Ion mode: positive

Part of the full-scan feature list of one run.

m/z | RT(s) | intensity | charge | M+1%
816.267 | 108 | 4.1e0 | - | -
148.059 | 108 | 2.3e1 | - | -
172.064 | 108 | 1.9e1 | - | -
338.090 | 108 | 1.8e1 | - | -
556.140 | 108 | 1.6e1 | - | -
343.096 | 109 | 9.9e0 | - | -
316.155 | 109 | 1.2e1 | - | -
115.047 | 110 | 1.0e1 | - | -
143.963 | 110 | 8.1e0 | - | -
117.940 | 111 | 1.0e1 | - | -
145.011 | 111 | 1.5e1 | - | -
130.967 | 112 | 3.2e1 | - | -
666.080 | 112 | 3.0e1 | - | -
298.570 | 112 | 2.7e1 | 2 | 24
130.050 | 113 | 3.9e1 | - | -
538.132 | 113 | 2.9e1 | - | -
213.977 | 113 | 3.5e1 | - | -
229.159 | 113 | 3.4e1 | - | -
113.964 | 113 | 2.8e1 | - | -
242.160 | 113 | 6.1e0 | - | -
189.957 | 114 | 3.7e1 | - | -
159.031 | 114 | 3.1e1 | - | -
275.022 | 114 | 3.0e1 | - | -
259.044 | 114 | 2.3e1 | - | -
104.110 | 114 | 5.1e0 | - | -
131.032 | 114 | 4.2e0 | - | -
241.157 | 115 | 3.8e1 | - | -
188.057 | 115 | 1.3e1 | - | -
130.972 | 115 | 3.0e1 | - | -
114.971 | 115 | 1.1e1 | - | -
169.018 | 116 | 4.2e1 | - | -
170.043 | 116 | 3.1e1 | - | -
145.018 | 116 | 2.7e1 | - | -
184.980 | 116 | 9.1e0 | - | -
113.029 | 116 | 7.1e0 | - | -
462.256 | 118 | 1.8e1 | - | -
116.065 | 118 | 5.5e0 | - | -
145.931 | 118 | 7.1e0 | - | -
138.089 | 118 | 4.1e0 | - | -
219.136 | 119 | 3.1e1 | - | -
158.005 | 120 | 1.1e1 | - | -
147.072 | 120 | 4.1e0 | - | -
210.947 | 120 | 4.1e0 | - | -
148.061 | 120 | 5.8e0 | - | -
186.960 | 121 | 2.2e1 | - | -
117.937 | 121 | 1.0e1 | - | -
335.078 | 121 | 4.1e0 | - | -
130.047 | 123 | 5.7e0 | - | -
307.082 | 124 | 1.7e1 | - | -
113.965 | 124 | 4.2e1 | - | -
435.211 | 124 | 1.5e1 | - | -
114.975 | 124 | 1.1e1 | - | -
128.951 | 125 | 3.0e1 | - | -
159.961 | 125 | 9.1e0 | - | -
186.958 | 126 | 2.6e1 | - | -
111.981 | 126 | 7.1e0 | - | -
100.510 | 126 | 6.1e0 | - | -
130.008 | 126 | 4.1e0 | - | -
141.958 | 127 | 4.1e1 | 1 | 17
143.961 | 127 | 1.3e1 | - | -
334.166 | 127 | 4.7e1 | - | -
153.019 | 127 | 2.6e1 | - | -
158.005 | 127 | 1.4e1 | - | -
136.056 | 128 | 4.1e0 | - | -
100.505 | 128 | 4.1e0 | - | -
112.965 | 129 | 9.1e0 | - | -
333.173 | 129 | 5.1e0 | - | -
464.071 | 130 | 1.1e1 | - | -
110.026 | 130 | 5.5e0 | - | -
128.955 | 131 | 3.9e1 | - | -
221.103 | 131 | 1.2e1 | - | -
568.141 | 132 | 4.6e1 | - | -
243.962 | 132 | 6.1e0 | - | -
481.107 | 132 | 2.9e1 | - | -
130.005 | 132 | 7.1e0 | - | -
135.945 | 132 | 4.1e0 | - | -
113.967 | 133 | 4.2e1 | - | -
133.085 | 134 | 5.1e0 | - | -
201.123 | 135 | 8.0e0 | - | -
306.042 | 135 | 2.6e1 | - | -
307.046 | 135 | 1.9e1 | - | -
164.098 | 135 | 6.1e0 | - | -
156.966 | 136 | 5.1e0 | - | -
203.141 | 136 | 4.5e1 | - | -
100.006 | 138 | 4.1e0 | - | -
140.051 | 139 | 1.5e1 | - | -
166.084 | 139 | 1.4e1 | - | -
139.967 | 139 | 8.1e0 | - | -
129.946 | 139 | 4.1e0 | - | -
527.098 | 139 | 4.1e0 | - | -
139.038 | 141 | 1.7e1 | - | -
145.930 | 141 | 1.2e1 | - | -
112.016 | 141 | 7.1e0 | - | -
152.057 | 141 | 5.1e0 | - | -
154.996 | 141 | 5.1e0 | - | -
568.115 | 141 | 4.1e0 | - | -
113.967 | 142 | 4.1e1 | - | -
109.028 | 142 | 6.1e0 | - | -
140.994 | 142 | 5.1e0 | - | -
208.941 | 142 | 5.1e0 | - | -
325.094 | 142 | 6.4e0 | - | -
389.204 | 143 | 8.1e0 | - | -
142.958 | 143 | 6.3e0 | - | -
149.952 | 143 | 7.1e0 | - | -
130.048 | 143 | 4.1e0 | - | -
115.964 | 144 | 8.1e0 | - | -
159.962 | 145 | 1.0e1 | - | -
110.017 | 145 | 8.1e0 | - | -
179.048 | 145 | 2.7e1 | - | -
186.960 | 145 | 2.1e1 | - | -
114.973 | 146 | 1.4e1 | - | -
136.062 | 146 | 4.1e0 | - | -
142.963 | 147 | 5.1e0 | - | -
187.066 | 147 | 3.4e1 | - | -
155.004 | 147 | 5.7e0 | - | -
177.058 | 147 | 4.1e0 | - | -
112.958 | 148 | 1.1e1 | - | -
102.018 | 149 | 1.0e1 | - | -
143.030 | 149 | 8.4e0 | - | -
112.022 | 149 | 8.2e0 | - | -
348.181 | 149 | 1.0e1 | - | -
182.987 | 149 | 8.5e0 | - | -
124.959 | 149 | 5.1e0 | - | -
201.951 | 150 | 5.1e0 | - | -
318.194 | 150 | 1.3e1 | - | -
454.177 | 150 | 9.1e0 | - | -
171.032 | 151 | 2.1e1 | - | -
116.069 | 151 | 1.4e1 | - | -
247.962 | 151 | 4.4e1 | - | -
351.001 | 151 | 2.9e1 | - | -
115.963 | 151 | 4.1e0 | - | -
161.963 | 152 | 1.2e1 | - | -
180.085 | 152 | 1.0e1 | - | -
141.957 | 153 | 3.5e1 | - | -
215.140 | 153 | 1.0e1 | - | -
131.049 | 153 | 4.6e1 | - | -
149.059 | 153 | 4.5e1 | - | -
103.056 | 153 | 2.6e1 | - | -
158.003 | 154 | 1.6e1 | - | -
126.959 | 154 | 6.1e0 | - | -
115.968 | 154 | 7.5e0 | - | -
141.962 | 155 | 3.7e1 | - | -
100.081 | 155 | 1.9e1 | - | -
116.066 | 155 | 6.1e0 | - | -
135.066 | 155 | 5.1e0 | - | -
338.108 | 156 | 4.5e1 | - | -
311.117 | 156 | 3.0e1 | - | -
745.380 | 156 | 9.1e0 | - | -
236.958 | 156 | 7.1e0 | - | -
149.964 | 157 | 4.1e0 | - | -
186.951 | 157 | 1.9e1 | - | -
362.202 | 157 | 1.2e1 | - | -
110.019 | 157 | 1.2e1 | - | -
404.146 | 159 | 3.5e1 | - | -
155.035 | 159 | 3.5e1 | - | -
142.968 | 159 | 6.1e0 | - | -
200.137 | 159 | 6.1e0 | - | -
170.056 | 159 | 5.5e0 | - | -
116.970 | 159 | 4.1e0 | - | -
111.023 | 159 | 1.5e1 | - | -
203.141 | 160 | 3.7e1 | - | -
100.514 | 160 | 6.1e0 | - | -
186.961 | 160 | 2.7e1 | - | -
117.935 | 160 | 9.1e0 | - | -
169.974 | 160 | 7.4e0 | - | -
117.104 | 160 | 6.1e0 | - | -
159.968 | 161 | 1.0e1 | - | -
441.183 | 161 | 8.1e0 | - | -
377.191 | 161 | 4.1e0 | - | -
221.063 | 162 | 4.1e0 | - | -
143.031 | 163 | 4.1e0 | - | -
331.204 | 164 | 1.5e1 | - | -
130.006 | 164 | 1.1e1 | - | -
143.960 | 164 | 8.1e0 | - | -
130.968 | 164 | 4.6e1 | - | -
100.511 | 164 | 6.1e0 | - | -
111.967 | 164 | 5.0e0 | - | -
348.172 | 164 | 4.1e0 | - | -
158.001 | 165 | 2.3e1 | - | -
156.966 | 165 | 9.9e0 | - | -
202.955 | 166 | 8.1e0 | - | -
254.082 | 167 | 2.5e1 | - | -
331.201 | 167 | 9.1e0 | - | -
100.511 | 167 | 6.1e0 | - | -
260.163 | 167 | 2.6e1 | - | -
159.025 | 167 | 2.6e1 | - | -
114.969 | 168 | 1.1e1 | - | -
171.995 | 168 | 6.9e0 | - | -
111.985 | 169 | 1.0e1 | - | -
112.962 | 169 | 9.1e0 | - | -
117.969 | 169 | 4.1e0 | - | -
185.950 | 170 | 4.1e0 | - | -
137.068 | 170 | 4.1e0 | - | -
110.016 | 171 | 7.1e0 | - | -
159.033 | 171 | 2.0e1 | - | -
103.041 | 171 | 7.0e0 | - | -
221.051 | 171 | 4.1e0 | - | -
103.084 | 171 | 4.1e0 | - | -
111.020 | 172 | 2.0e1 | - | -
145.929 | 172 | 1.5e1 | - | -
